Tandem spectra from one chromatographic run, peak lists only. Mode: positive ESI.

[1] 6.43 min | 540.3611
strong (>30%): 540.3585
medium (5-30%): 177.1141 186.0547 260.1627 266.1495 286.1830 333.1744 362.1311 370.2054 497.2796

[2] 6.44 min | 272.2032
strong (>30%): 272.2000
medium (5-30%): 159.0703 168.0711 172.0738 175.0692 184.0770 185.0823 198.0887 256.2051 270.1847

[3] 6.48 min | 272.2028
strong (>30%): 159.0686 270.1840 272.2010
medium (5-30%): 156.0875 160.0682 172.0784 175.0657 176.0720 184.0723 185.0838

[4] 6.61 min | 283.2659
strong (>30%): 95.0842 183.0728 186.0534 226.0981 227.0998
medium (5-30%): 146.0613 158.0611 188.0689 198.0913 200.0666

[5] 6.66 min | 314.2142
strong (>30%): 175.0588 186.0553 188.0718 312.1984
medium (5-30%): 146.0641 163.0603 200.0725 201.0835 228.0919 296.3230

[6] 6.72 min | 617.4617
strong (>30%): 617.4561
medium (5-30%): 119.0883 135.0826 139.0750 144.0268 233.1640 298.1056 328.0173 361.3553 408.2854

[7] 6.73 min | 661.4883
strong (>30%): 661.4859
medium (5-30%): 260.1628 322.3393 595.5400 659.3301
weak (<5%): 229.1230 270.1743 274.1745 286.1766 385.9322

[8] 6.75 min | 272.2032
strong (>30%): 270.1825 272.2025
medium (5-30%): 159.0685 172.0751 175.0602 184.0753 185.0850 198.0850
weak (<5%): 160.0675 174.0736

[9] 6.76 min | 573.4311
strong (>30%): 573.4278
medium (5-30%): 178.1592 270.1768 281.2169 286.1743 288.1916 289.2040 302.1140 467.1970 570.4054

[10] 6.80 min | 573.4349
strong (>30%): 573.4305
medium (5-30%): 158.1008 230.0692 245.1691 260.1619 261.1607 295.3055 323.7709 535.3312 554.4915

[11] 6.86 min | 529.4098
strong (>30%): 529.4110
medium (5-30%): 181.1490 190.1282 229.1555 274.1742 358.1873 402.2540 483.4826 527.3062 527.4992

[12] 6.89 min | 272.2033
strong (>30%): 159.0667 184.0762 270.1864 272.1996
medium (5-30%): 160.0654 172.0758 173.0749 175.0632 185.0779 186.0886

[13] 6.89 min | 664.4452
strong (>30%): 664.4403
medium (5-30%): 89.0183 133.0822 199.0906 229.1517 232.1331 233.0664 368.2454 661.4645 662.4576

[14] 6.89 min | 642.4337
strong (>30%): 99.1096 216.1796 283.2647 286.1655 559.3651 626.6884 639.5475
medium (5-30%): 217.0896 305.2012 311.2972

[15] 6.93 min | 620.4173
strong (>30%): 620.4087
medium (5-30%): 89.0604 102.0694 181.1662 265.1520 282.2756
weak (<5%): 73.0686 287.1908 322.2131 355.2861

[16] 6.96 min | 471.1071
strong (>30%): 172.1140
medium (5-30%): 116.0474 173.1214 174.1106 263.1737 286.0339 300.9518 330.2377 469.3729 471.1114

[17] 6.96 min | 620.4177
strong (>30%): 95.0841 188.1037 210.1313 270.1263 286.1768 288.1941 344.2838 379.1754 469.3398 587.9273

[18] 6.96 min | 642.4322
strong (>30%): 642.4238
medium (5-30%): 97.1022 144.0728 166.0857 167.0894 177.1142 222.1625 283.2550 379.1878 640.6108

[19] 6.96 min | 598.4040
strong (>30%): 598.4014
medium (5-30%): 83.0830 124.1066 165.1506 172.0862 217.1088 285.1748 288.1859 325.0918 596.2872

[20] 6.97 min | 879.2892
strong (>30%): 471.1052 473.1004
medium (5-30%): 116.0542 172.1155 472.1063 474.1023
weak (<5%): 128.1448 173.1167 286.0363 288.0326

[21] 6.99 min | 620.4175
strong (>30%): 620.4113
medium (5-30%): 144.0726
weak (<5%): 89.0604 97.0958 166.0891 188.0983 260.1627 273.2043 309.1898 514.3456

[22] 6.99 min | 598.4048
strong (>30%): 598.3975
medium (5-30%): 177.1141 260.1597 282.2864 532.6035 596.2872
weak (<5%): 89.0604 144.0803 247.1494 315.2264

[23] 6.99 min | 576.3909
strong (>30%): 576.3851
medium (5-30%): 177.1040 377.2165 431.1351
weak (<5%): 153.0841 265.1729 347.1752 379.2122 544.2729 574.5117

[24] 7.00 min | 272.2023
strong (>30%): 159.0673 184.0767 272.2016
medium (5-30%): 160.0690 172.0790 173.0801 175.0604 185.0841 213.1096 270.1873

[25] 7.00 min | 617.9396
strong (>30%): 127.1498 133.0823 144.0803 162.9380 170.1350 179.1302 221.1374 242.9547 362.2402 566.8678

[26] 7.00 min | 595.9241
strong (>30%): 89.0544 133.0897 144.0803 158.9757 177.1225 260.1729 301.2944 350.4012 375.2013 593.4106

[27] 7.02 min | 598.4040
strong (>30%): 598.3972
medium (5-30%): 332.2094 596.2961
weak (<5%): 156.0717 166.0938 210.1126 333.2209 419.2277 473.3197 499.3503

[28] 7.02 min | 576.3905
strong (>30%): 576.3828
medium (5-30%): 89.0605 445.1918 447.2846 569.2834
weak (<5%): 100.0256 155.0859 375.1890 531.3245 573.3735

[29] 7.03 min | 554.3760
strong (>30%): 554.3747
medium (5-30%): 107.0882 144.0803 239.1367 250.2252 298.3513 314.2765 550.6326 551.3888 551.6304

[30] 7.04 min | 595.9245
strong (>30%): 215.1034 261.1300 261.2124 287.1586 325.0800 326.3109 378.2199 507.2724 569.3138 593.3640

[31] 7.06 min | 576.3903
strong (>30%): 576.3854
medium (5-30%): 543.2741
weak (<5%): 116.0122 361.1396 375.1931 419.2285 445.1979 487.6977 572.7115 574.3647

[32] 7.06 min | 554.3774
strong (>30%): 551.3907 551.6261 554.3726
medium (5-30%): 298.3425 550.6171 552.3879 552.6447
weak (<5%): 144.0729 239.1248 331.1769

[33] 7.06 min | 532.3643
strong (>30%): 532.3570
medium (5-30%): 166.1148 199.1361 255.1601 342.3472
weak (<5%): 149.1355 172.1198 211.0472 444.4188 489.5434

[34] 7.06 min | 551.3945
strong (>30%): 551.3926
medium (5-30%): 89.0546 135.1198 196.0361 230.0892 283.1765 295.1499 298.3472 299.3474 511.3959

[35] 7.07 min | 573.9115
strong (>30%): 89.0577 95.0842 116.0133 211.0935 347.1640 368.1409 375.0786 387.9138 445.1918 543.2634

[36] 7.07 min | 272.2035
strong (>30%): 159.0668 184.0750 185.0814 270.1865 272.2005
medium (5-30%): 172.0766 175.0595 186.0952 188.0689
weak (<5%): 171.0651

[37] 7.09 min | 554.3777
strong (>30%): 551.6259 554.3729
medium (5-30%): 89.0544 298.3432 299.3416 550.6281 552.2848 552.3721 552.6324
weak (<5%): 121.0999

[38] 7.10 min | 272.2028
strong (>30%): 159.0669 184.0755 270.1873 272.2019
medium (5-30%): 160.0705 172.0743 175.0596 185.0807 198.0879
weak (<5%): 226.1512

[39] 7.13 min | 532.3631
strong (>30%): 532.3598
medium (5-30%): 89.0605 123.0790 229.1579 230.1564 342.2404 347.1277 414.6983
weak (<5%): 272.1938 375.2013

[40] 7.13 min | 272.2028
strong (>30%): 159.0676 184.0753 270.1834 272.1995
medium (5-30%): 160.0762 168.0794 172.0745 185.0779 186.0873 198.0913

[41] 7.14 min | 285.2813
strong (>30%): 186.0532
medium (5-30%): 146.0616 159.0626 174.0510 175.0607 184.0717 188.0698 189.0785 198.0921 214.0856

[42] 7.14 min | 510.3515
strong (>30%): 510.3448
medium (5-30%): 155.1018 161.1368 190.0932 207.1940 232.1430 296.1826 425.2921 469.3758 508.5790

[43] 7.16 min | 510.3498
strong (>30%): 93.0626 120.0922 276.1521 284.3253 308.3279 333.1920 345.1479 438.0722 507.3581 508.5775

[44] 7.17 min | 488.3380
strong (>30%): 362.2121 488.3406
medium (5-30%): 172.0780 213.1637 239.1884 361.1932 392.2064 417.2692 450.2966 485.3659

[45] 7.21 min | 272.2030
strong (>30%): 159.0686 184.0758 270.1865 272.2003
medium (5-30%): 160.0746 172.0731 173.0760 175.0586 185.0783 186.0887

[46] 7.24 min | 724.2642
strong (>30%): 683.2325 684.2291 685.2310
medium (5-30%): 286.1862 359.0414 401.0787 415.1029 437.0844 667.1948 686.2426

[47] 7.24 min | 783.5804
strong (>30%): 286.1745 391.2840 393.2935 413.2611
medium (5-30%): 270.1944 392.2811 394.2950 395.3042 414.2709 779.5760

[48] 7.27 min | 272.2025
strong (>30%): 270.1880 272.2010
medium (5-30%): 159.0689 160.0697 172.0754 175.0617 184.0764 185.0834 186.0844
weak (<5%): 158.0628

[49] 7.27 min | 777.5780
strong (>30%): 777.5724
medium (5-30%): 260.1622 286.1813 288.1966
weak (<5%): 229.1426 270.1789 272.2054 276.1626 287.1763 493.3159

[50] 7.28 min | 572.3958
strong (>30%): 248.1270 572.3927
medium (5-30%): 202.1205 266.1423 267.1417 286.1837 288.1917 400.2466 460.2631 512.3750

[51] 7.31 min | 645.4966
strong (>30%): 645.4931
weak (<5%): 107.0819 235.1286 260.1634 312.3030 472.3647 473.1130 601.3672 611.8757 643.4833

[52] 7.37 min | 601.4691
strong (>30%): 165.0519 173.0906 176.0635 227.0913 260.1677 262.1813 288.2068 314.2030 315.2147 387.2613

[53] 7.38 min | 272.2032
strong (>30%): 159.0665 184.0727 270.1861 272.2007
medium (5-30%): 160.0684 168.0809 172.0737 173.0833 175.0620 185.0829

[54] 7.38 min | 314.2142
strong (>30%): 146.0578 175.0641 188.0748 189.0722 202.0843
medium (5-30%): 159.0673 160.0622 172.0750 174.0550 211.0835

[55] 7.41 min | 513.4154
strong (>30%): 513.4124
medium (5-30%): 172.1198 260.1736 511.3964
weak (<5%): 207.1754 261.2637 292.1919 471.0987 497.4226 511.8329

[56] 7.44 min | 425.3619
strong (>30%): 423.3262
medium (5-30%): 143.0674 407.2924 425.3570
weak (<5%): 92.9763 137.0079 193.1990 274.1636 365.2392 391.2592

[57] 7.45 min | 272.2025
strong (>30%): 159.0663 172.0737 184.0723 270.1859 272.2000
medium (5-30%): 168.0746 175.0679 185.0813 186.0832 198.0883

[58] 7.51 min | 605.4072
strong (>30%): 225.0748 602.4407 605.4030
medium (5-30%): 207.0651 226.0742 378.1944 428.0693 490.3136 545.3772 546.3928

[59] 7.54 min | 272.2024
strong (>30%): 159.0680 184.0753 272.2020
medium (5-30%): 160.0696 172.0750 174.0822 185.0837 270.1884
weak (<5%): 168.0741 255.0990

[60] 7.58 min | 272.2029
strong (>30%): 270.1864 272.2018
medium (5-30%): 159.0699 160.0731 172.0774 175.0571 184.0751 185.0786 186.0889
weak (<5%): 158.0640

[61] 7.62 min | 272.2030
strong (>30%): 159.0668 172.0777 184.0760 270.1859 272.2016
medium (5-30%): 160.0699 168.0809 173.0748 185.0842 188.0693

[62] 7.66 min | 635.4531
strong (>30%): 635.4495
medium (5-30%): 211.1304 283.2633 298.2049 311.3015 341.2698 509.3059 510.3067 515.4312 633.4477

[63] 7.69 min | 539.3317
strong (>30%): 537.3925
medium (5-30%): 173.0237 240.1353 260.1523 284.1528 286.1863 449.0927 476.1249 484.4082 495.3593

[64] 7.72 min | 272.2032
strong (>30%): 159.0676 160.0756 184.0751 185.0818 270.1844
medium (5-30%): 168.0790 172.0760 173.0780 186.0864 188.0679

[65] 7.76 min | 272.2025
strong (>30%): 159.0668 172.0735 186.0861 270.1832 272.1985
medium (5-30%): 160.1051 168.0809 175.0589 184.0734 185.0788

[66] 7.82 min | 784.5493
strong (>30%): 122.0979
medium (5-30%): 123.0981 124.0901 495.2573
weak (<5%): 116.1448 255.2415 410.1207 440.2537 551.3417 607.4152

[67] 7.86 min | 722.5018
strong (>30%): 439.2063 495.2624 496.2663 551.3235 607.3889 685.4380
medium (5-30%): 383.1347 440.2021 608.3923 664.4590

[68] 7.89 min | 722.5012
strong (>30%): 439.1998 495.2651 496.2657 551.3292 607.3896 685.4331
medium (5-30%): 383.1398 440.2031 497.2706 663.4461

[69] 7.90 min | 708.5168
strong (>30%): 667.2343 668.2374 669.2350
medium (5-30%): 333.0502 433.1184 439.1968 495.2562 551.3229 552.3267 607.4024

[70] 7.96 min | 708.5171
strong (>30%): 439.2014 495.2660 496.2613 551.3303 552.3275 607.3918 608.3976 663.4461
medium (5-30%): 664.4517 667.2358

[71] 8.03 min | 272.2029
strong (>30%): 159.0680 172.0739 184.0759 185.0789 270.1869
medium (5-30%): 147.0679 156.0712 160.0684 186.0844 200.1076

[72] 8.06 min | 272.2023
strong (>30%): 184.0745 270.1859 272.1994
medium (5-30%): 159.0667 160.0696 172.0737 173.0861 185.0803 186.0890 188.0679

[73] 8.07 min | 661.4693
strong (>30%): 225.0746 227.0909 489.3214 549.3393 551.3109 601.4377
medium (5-30%): 179.0712 207.0576 495.2526 658.4688

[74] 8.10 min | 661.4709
strong (>30%): 225.0753 661.4619
medium (5-30%): 133.0602 189.0553 207.0598 489.3186 550.3465 601.4370 602.4493 658.4954

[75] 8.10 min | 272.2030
strong (>30%): 184.0743 270.1856 272.2013
medium (5-30%): 159.0687 172.0727 175.0653 185.0833 198.0847
weak (<5%): 120.0471 216.1798

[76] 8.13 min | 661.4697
strong (>30%): 225.0746 601.4425 658.4981 661.4680
medium (5-30%): 122.0980 196.1071 439.1958 489.3130 495.2648 659.5178

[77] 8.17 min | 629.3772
strong (>30%): 629.3702
medium (5-30%): 159.0638 169.0970 185.1166 226.0838 413.4006 442.2027 462.2215 496.2775 542.2366

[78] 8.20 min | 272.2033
strong (>30%): 159.0672 270.1841 272.2030
medium (5-30%): 130.0700 160.0698 172.0762 184.0749 185.0821 186.0910 228.1301

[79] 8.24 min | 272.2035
strong (>30%): 159.0678 184.0749 270.1847 272.2010
medium (5-30%): 158.0666 172.0731 183.0670 185.0820 186.0922 198.0934

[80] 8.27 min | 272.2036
strong (>30%): 159.0670 184.0753 270.1872 272.2026
medium (5-30%): 130.0632 156.0802 172.0750 185.0814 186.0830 212.1136

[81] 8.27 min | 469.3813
strong (>30%): 172.1142
medium (5-30%): 146.0999 286.0392 287.1779 324.2769 420.9796 448.3650 454.4513 466.4358 467.3945

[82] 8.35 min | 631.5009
strong (>30%): 418.2498 474.3123 475.3168 530.3732 531.3765 586.4390
medium (5-30%): 362.1828 419.2457 476.3263 587.4386

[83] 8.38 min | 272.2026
strong (>30%): 159.0687 184.0744 185.0835 270.1863 272.2007
medium (5-30%): 172.0747 173.0852 175.0648 176.0641 266.9929

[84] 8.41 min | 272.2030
strong (>30%): 159.0666 270.1850 272.2013
medium (5-30%): 172.0742 175.0557 184.0763 185.0811 186.0854
weak (<5%): 173.0844 214.1141

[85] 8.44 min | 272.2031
strong (>30%): 159.0687 184.0760 186.0896 270.1878 272.2017
medium (5-30%): 168.0798 172.0774 173.0841 175.0620 185.0847

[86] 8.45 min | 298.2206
strong (>30%): 159.0667 172.0781 298.2194
medium (5-30%): 160.0773 173.0855 184.0770 185.0889 186.2378 212.0949 242.1551

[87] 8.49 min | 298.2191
strong (>30%): 159.0691 172.0731 298.2170
medium (5-30%): 160.0709 161.0805 184.0736 185.0739 186.0899 198.0851 216.0959

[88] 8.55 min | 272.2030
strong (>30%): 159.0677 272.2016
medium (5-30%): 147.0641 160.0675 172.0736 174.0902 184.0732 185.0832 198.0881 270.1884

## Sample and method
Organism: Pseudomonas aeruginosa
Instrument: microTOF LC
Study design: A full P. aeruginosa PA14 transposon mutant library was grown in plates and extracted with ethyl acetate/methanol. Extracts were analyzed by LC-MS/MS to link individual gene disruptions to changes in metabolite production.
Genotype: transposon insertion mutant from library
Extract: ethyl acetate/methanol
Strain: PA14
Project: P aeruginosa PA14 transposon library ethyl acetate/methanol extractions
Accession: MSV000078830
